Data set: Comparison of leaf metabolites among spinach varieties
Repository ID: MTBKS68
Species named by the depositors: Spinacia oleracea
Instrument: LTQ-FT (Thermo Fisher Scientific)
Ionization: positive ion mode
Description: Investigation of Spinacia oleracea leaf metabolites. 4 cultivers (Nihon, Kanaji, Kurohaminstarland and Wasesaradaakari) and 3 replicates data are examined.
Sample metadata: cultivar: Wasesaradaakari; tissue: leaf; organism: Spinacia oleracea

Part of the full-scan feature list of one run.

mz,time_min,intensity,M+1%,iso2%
818.271,17.82,2.0e4,-,-
210.076,17.82,9.3e3,-,-
610.211,17.82,8.5e3,-,-
470.356,17.82,7.6e3,-,-
405.209,17.82,4.2e3,-,-
398.202,17.85,1.8e4,-,-
1123.674,17.85,7.9e3,-,-
540.946,17.90,2.2e4,-,-
235.182,17.90,1.0e4,-,-
294.264,17.90,9.6e3,-,-
951.260,17.93,4.3e4,43,-
607.201,17.93,2.7e4,-,-
391.284,17.93,9.7e3,-,-
804.292,17.96,1.2e4,-,-
331.482,17.99,3.6e4,-,-
408.180,17.99,1.7e4,-,-
224.186,17.99,1.5e4,-,-
207.159,17.99,9.2e3,-,-
170.415,18.01,4.2e4,-,-
673.789,18.01,4.2e4,-,-
810.433,18.01,1.4e4,61,-
609.299,18.01,6.3e3,-,-
344.134,18.04,4.1e4,-,-
142.097,18.04,1.7e4,-,-
539.621,18.14,3.4e4,-,-
359.746,18.14,3.0e4,-,-
142.097,18.14,3.0e4,-,-
215.848,18.14,2.8e4,-,-
609.263,18.14,1.3e4,-,-
1049.443,18.17,4.3e4,-,-
524.530,18.17,4.2e4,-,-
1495.703,18.17,3.3e4,-,-
524.696,18.17,3.1e4,-,-
1259.664,18.17,2.9e4,-,-
359.750,18.17,2.8e4,-,-
269.813,18.17,2.7e4,-,-
269.812,18.17,2.1e4,-,-
1157.791,18.17,1.5e4,-,-
637.424,18.20,5.2e4,-,-
796.028,18.20,5.2e4,126,-
1259.128,18.20,4.2e4,-,-
249.206,18.20,1.8e4,-,-
1048.481,18.20,1.6e4,-,-
266.232,18.23,4.6e4,-,-
236.184,18.23,2.8e4,-,-
376.042,18.23,2.0e4,-,-
609.300,18.26,7.2e3,-,-
671.181,18.32,4.0e4,-,-
471.186,18.32,2.1e4,-,-
506.223,18.32,2.0e4,-,-
1118.721,18.37,2.0e4,-,-
224.185,18.37,1.6e4,-,-
380.023,18.37,3.7e3,-,-
1029.986,18.40,2.3e4,-,-
951.260,18.46,2.8e4,-,-
1119.725,18.46,1.6e4,-,-
473.201,18.46,1.6e4,-,-
304.641,18.46,6.2e3,-,-
249.206,18.49,1.5e4,-,-
811.380,18.49,6.1e3,-,-
906.288,18.54,7.3e3,-,-
469.353,18.58,1.4e4,-,-
538.214,18.58,1.2e4,-,-
521.186,18.61,3.3e4,-,-
359.750,18.64,1.7e4,-,-
792.278,18.68,5.2e4,-,-
811.919,18.68,2.3e4,-,-
634.425,18.68,1.7e4,-,-
609.264,18.68,1.6e4,-,-
783.042,18.71,5.1e4,-,-
782.792,18.71,4.9e4,-,-
1043.611,18.71,3.6e4,75,-
634.224,18.71,3.1e4,-,-
142.097,18.71,2.1e4,-,-
783.544,18.71,1.8e4,-,-
269.812,18.71,1.8e4,-,-
394.321,18.71,1.5e4,-,-
249.206,18.71,1.4e4,-,-
266.232,18.76,4.0e4,-,-
236.184,18.76,2.6e4,-,-
612.208,18.76,1.4e4,-,-
1081.395,18.79,2.8e4,-,-
540.946,18.79,2.7e4,-,-
563.233,18.79,2.7e4,-,-
378.027,18.79,9.8e3,-,-
521.201,18.85,2.1e4,-,-
324.207,18.85,9.5e3,-,-
609.299,18.85,6.1e3,-,-
1049.051,18.91,1.9e4,-,-
1119.725,18.91,1.5e4,-,-
1025.047,18.95,4.6e4,-,-
491.176,18.95,2.3e4,-,-
609.217,18.95,1.4e4,-,-
508.202,18.95,9.7e3,-,-
714.250,19.00,1.5e4,-,-
536.197,19.03,2.1e4,-,-
207.159,19.03,8.1e3,-,-
811.380,19.03,5.3e3,-,-
236.184,19.07,2.6e4,-,-
357.118,19.07,1.8e4,-,-
1102.701,19.14,1.5e4,-,-
142.097,19.17,2.6e4,-,-
789.107,19.17,1.4e4,-,-
381.035,19.17,9.4e3,-,-
810.377,19.25,1.4e4,-,-
461.165,19.28,3.9e4,-,-
1495.696,19.28,2.8e4,-,-
1000.756,19.31,4.9e4,-,-
500.355,19.31,4.7e4,-,-
1001.090,19.31,3.2e4,133,-
142.097,19.31,3.0e4,-,-
249.206,19.38,1.8e4,-,-
188.019,19.47,6.2e3,-,-
224.185,19.51,1.4e4,-,-
198.185,19.51,1.3e4,-,-
142.097,19.54,2.2e4,-,-
1119.724,19.54,1.8e4,-,-
776.998,19.54,1.6e4,-,-
266.232,19.57,3.7e4,-,-
446.166,19.57,2.9e4,-,-
777.098,19.57,2.4e4,-,-
706.726,19.57,2.3e4,-,-
647.749,19.57,1.7e4,-,-
377.041,19.61,3.9e4,-,-
706.635,19.61,3.2e4,-,-
411.128,19.61,2.7e4,-,-
706.453,19.61,2.7e4,-,-
706.362,19.61,1.6e4,-,-
611.287,19.66,1.7e4,-,-
680.223,19.66,1.7e4,-,-
469.353,19.66,1.5e4,-,-
382.029,19.66,1.3e4,-,-
376.032,19.69,2.3e4,-,-
1127.307,19.69,1.5e4,-,-
378.029,19.69,1.3e4,-,-
597.923,19.69,1.1e4,-,-
1118.722,19.73,2.3e4,-,-
394.325,19.73,8.7e3,-,-
609.300,19.73,6.8e3,-,-
307.121,19.76,2.9e4,-,-
706.817,19.76,1.8e4,-,-
538.285,19.79,3.8e4,-,-
982.699,19.79,2.5e4,116,-
810.433,19.83,7.8e3,-,-
895.882,19.88,2.0e4,-,-
263.102,19.88,1.2e4,-,-
1141.326,19.91,2.5e4,-,-
679.281,19.95,2.1e4,-,-
609.264,19.95,1.3e4,-,-
198.185,19.95,1.2e4,-,-
324.207,19.95,1.1e4,-,-
294.264,19.98,9.3e3,-,-
401.621,20.02,4.7e4,-,-
236.184,20.02,3.7e4,-,-
589.192,20.02,3.3e4,-,-
441.603,20.02,3.2e4,-,-
142.097,20.02,2.7e4,-,-
820.251,20.02,1.7e4,-,-
266.232,20.06,4.2e4,-,-
803.144,20.06,3.7e4,-,-
402.115,20.06,3.7e4,-,-
803.271,20.06,3.6e4,-,-
536.271,20.06,2.8e4,-,-
401.595,20.06,2.3e4,-,-
249.206,20.06,1.9e4,-,-
224.185,20.06,1.6e4,-,-
328.577,20.14,4.1e4,-,-
368.573,20.14,3.8e4,-,-
328.587,20.14,3.5e4,-,-
328.589,20.14,3.4e4,-,-
658.181,20.17,5.1e4,-,-
269.138,20.23,2.8e4,-,-
307.121,20.23,1.6e4,-,-
376.042,20.27,2.0e4,-,-
623.197,20.27,1.2e4,-,-
983.033,20.32,2.8e4,-,-
469.354,20.32,1.2e4,-,-
810.433,20.32,1.0e4,-,-
670.291,20.39,5.1e4,-,-
484.184,20.39,3.9e4,-,-
833.235,20.39,1.8e4,-,-
610.211,20.39,1.3e4,-,-
810.398,20.39,1.0e4,-,-
786.281,20.43,3.7e4,-,-
462.160,20.43,2.2e4,-,-
413.108,20.43,1.4e4,-,-
430.134,20.43,1.4e4,-,-
391.284,20.43,1.3e4,-,-
324.207,20.43,1.0e4,-,-
188.019,20.43,7.8e3,-,-
609.300,20.43,6.1e3,-,-
249.206,20.46,1.6e4,-,-
950.328,20.46,1.1e4,-,-
633.222,20.46,7.4e3,-,-
656.218,20.55,1.7e4,-,-
769.276,20.58,3.5e4,-,-
519.243,20.58,2.5e4,-,-
958.943,20.58,1.3e4,-,-
610.139,20.58,1.3e4,-,-
394.333,20.58,7.2e3,-,-
905.334,20.62,1.7e4,-,-
378.040,20.62,1.4e4,-,-
786.302,20.62,1.1e4,-,-
593.243,20.65,3.6e4,-,-
884.898,20.65,2.5e4,-,-
378.030,20.65,1.3e4,-,-
431.191,20.65,8.2e3,-,-
412.217,20.69,5.2e4,-,-
610.270,20.69,4.1e4,-,-
443.118,20.69,1.6e4,-,-
142.097,20.72,2.2e4,-,-
1009.283,20.78,3.9e4,-,-
471.150,20.78,3.9e4,-,-
509.092,20.85,4.8e4,-,-
236.184,20.85,2.9e4,-,-
377.043,20.85,2.9e4,-,-
142.097,20.85,2.2e4,-,-
425.092,20.92,4.7e4,-,-
631.223,20.92,2.4e4,-,-
612.208,20.92,1.6e4,-,-
266.232,20.96,4.2e4,-,-
518.186,20.96,4.1e4,-,-
501.160,20.96,3.1e4,-,-
377.041,21.01,4.2e4,-,-
249.206,21.01,1.7e4,-,-
207.159,21.01,8.2e3,-,-
788.215,21.05,2.0e4,-,-
451.207,21.05,1.5e4,-,-
1009.281,21.08,1.8e4,-,-
656.219,21.11,2.5e4,-,-
811.919,21.11,1.5e4,-,-
840.255,21.15,4.9e4,40,-
1110.285,21.19,5.0e4,-,-
1110.857,21.19,3.5e4,-,-
1110.142,21.19,3.2e4,46,-
971.625,21.19,1.7e4,-,-
235.182,21.19,9.9e3,-,-
266.232,21.24,4.3e4,-,-
971.750,21.24,3.0e4,-,-
394.315,21.24,1.1e4,-,-
872.284,21.27,4.0e4,-,-
391.284,21.27,7.7e3,-,-
995.192,21.31,4.3e4,-,-
142.097,21.31,2.7e4,-,-
249.206,21.31,1.9e4,-,-
378.029,21.31,1.2e4,-,-
810.434,21.31,1.0e4,-,-
198.185,21.34,1.0e4,-,-
143.118,21.34,7.0e3,-,-
969.905,21.37,3.7e4,-,-
375.581,21.37,1.8e4,-,-
376.032,21.37,1.8e4,-,-
1319.411,21.40,4.6e4,-,-
969.876,21.40,4.4e4,-,-
236.184,21.40,3.1e4,-,-
679.182,21.40,3.0e4,-,-
610.271,21.43,4.5e4,-,-
425.093,21.43,3.5e4,-,-
968.903,21.43,3.4e4,-,-
666.237,21.43,1.8e4,-,-
1029.264,21.47,5.1e4,-,-
943.322,21.47,4.2e4,-,-
649.213,21.47,4.0e4,-,-
728.207,21.47,3.3e4,-,-
540.946,21.51,2.5e4,-,-
937.368,21.54,2.2e4,-,-
651.250,21.54,1.2e4,-,-
236.184,21.57,2.6e4,-,-
926.366,21.60,3.5e4,-,-
637.212,21.64,3.0e4,-,-
672.250,21.64,2.7e4,-,-
498.342,21.72,4.4e4,-,-
394.322,21.72,1.7e4,-,-
631.223,21.74,4.8e4,-,-
142.097,21.74,2.8e4,-,-
143.118,21.80,9.0e3,-,-
771.270,21.84,3.2e4,-,-
381.035,21.84,1.3e4,-,-
324.207,21.84,6.5e3,-,-
649.233,21.87,4.3e4,-,-
391.284,21.93,9.6e3,-,-
652.281,22.00,2.2e4,-,-
489.649,22.00,1.5e4,-,-
491.300,22.00,1.4e4,-,-
609.264,22.00,1.2e4,-,-
425.092,22.00,1.1e4,-,-
382.029,22.00,8.7e3,-,-
489.622,22.04,4.3e4,-,-
489.644,22.04,2.1e4,86,-
980.326,22.04,2.1e4,-,-
376.042,22.04,2.0e4,-,-
266.232,22.07,4.8e4,-,-
612.207,22.07,1.8e4,-,-
224.185,22.07,1.6e4,-,-
932.318,22.07,1.5e4,-,-
394.320,22.07,1.0e4,-,-
142.098,22.16,1.9e4,-,-
811.919,22.19,2.0e4,-,-
181.122,22.22,2.8e4,-,-
810.379,22.22,1.3e4,-,-
509.310,22.22,9.4e3,-,-
266.232,22.24,3.9e4,-,-
641.171,22.24,3.3e4,-,-
379.038,22.24,2.8e4,-,-
236.184,22.24,2.7e4,-,-
495.126,22.24,9.4e3,-,-
247.555,22.24,8.4e3,-,-
609.217,22.27,3.4e4,-,-
252.088,22.27,1.9e4,-,-
615.214,22.30,4.5e4,-,-
236.183,22.30,2.9e4,-,-
724.281,22.30,2.8e4,-,-
269.113,22.30,1.4e4,-,-
252.082,22.34,1.3e4,-,-
811.381,22.34,5.4e3,-,-
509.128,22.39,2.7e4,-,-
188.019,22.39,8.2e3,-,-
380.022,22.39,5.9e3,-,-
266.232,22.42,3.9e4,-,-
378.030,22.42,1.5e4,-,-
633.238,22.49,4.6e4,31,-
619.202,22.49,2.1e4,-,-
198.185,22.49,1.1e4,-,-
677.134,22.52,5.0e4,37,-
377.041,22.52,4.4e4,-,-
694.161,22.52,2.2e4,-,-
649.234,22.58,2.9e4,-,-
541.282,22.58,7.0e3,-,-
950.336,22.61,4.9e4,-,-
839.334,22.61,4.8e4,-,-
546.131,22.61,3.4e4,-,-
1118.722,22.61,2.8e4,-,-
473.202,22.61,1.6e4,-,-
1043.489,22.61,1.2e4,-,-
613.212,22.61,7.5e3,-,-
142.097,22.65,2.2e4,-,-
695.363,22.75,4.3e4,-,-
680.777,22.75,3.4e4,56,-
519.331,22.75,2.9e4,-,-
581.114,22.75,2.9e4,-,-
827.406,22.75,2.3e4,-,-
1119.521,22.75,1.8e4,-,-
839.370,22.83,4.0e4,45,-
142.097,22.83,2.0e4,-,-
188.019,22.83,7.2e3,-,-
236.184,22.87,3.2e4,-,-
249.206,22.87,1.4e4,-,-
540.612,22.91,4.4e4,57,-
639.239,22.91,2.1e4,-,-
780.291,22.91,1.2e4,-,-
142.097,22.94,2.4e4,-,-
695.292,22.94,1.5e4,-,-
459.310,22.98,3.6e4,-,-
304.641,22.98,6.1e3,-,-
380.023,22.98,5.4e3,-,-
469.353,23.03,1.6e4,-,-
281.065,23.03,9.3e3,-,-
1177.489,23.06,2.6e4,-,-
142.097,23.06,2.4e4,-,-
541.281,23.06,1.4e4,-,-
269.138,23.09,3.4e4,-,-
609.264,23.16,1.3e4,-,-
376.045,23.16,9.6e3,-,-
521.092,23.19,4.8e4,-,-
308.123,23.19,4.3e4,-,-
695.292,23.19,3.5e4,-,-
665.389,23.19,2.8e4,-,-
788.276,23.19,2.0e4,-,-
224.185,23.19,1.7e4,-,-
899.372,23.22,2.2e4,-,-
827.406,23.27,5.0e4,35,-
763.292,23.27,2.8e4,-,-
309.127,23.27,1.6e4,-,-
226.566,23.27,1.2e4,-,-
188.019,23.27,6.4e3,-,-
291.092,23.30,4.2e4,-,-
455.191,23.30,4.0e4,-,-
376.033,23.30,2.6e4,-,-
378.031,23.30,2.4e4,-,-
677.353,23.30,2.0e4,-,-
974.468,23.30,2.0e4,-,-
291.102,23.30,1.6e4,-,-
145.549,23.30,1.5e4,-,-
598.214,23.33,3.6e4,-,-
841.421,23.33,2.6e4,48,-
955.459,23.33,1.3e4,72,-
610.269,23.33,6.7e3,-,-
1136.548,23.36,3.5e4,-,-
235.182,23.36,1.5e4,-,-
236.184,23.39,2.8e4,-,-
266.232,23.46,4.5e4,-,-
448.217,23.46,3.1e4,-,-
377.041,23.51,4.6e4,-,-
626.244,23.51,1.6e4,-,-
607.264,23.51,8.8e3,-,-
188.019,23.51,8.3e3,-,-
1103.703,23.51,6.3e3,-,-
622.213,23.55,3.8e4,-,-
540.612,23.55,3.7e4,70,-
695.292,23.55,3.5e4,41,-
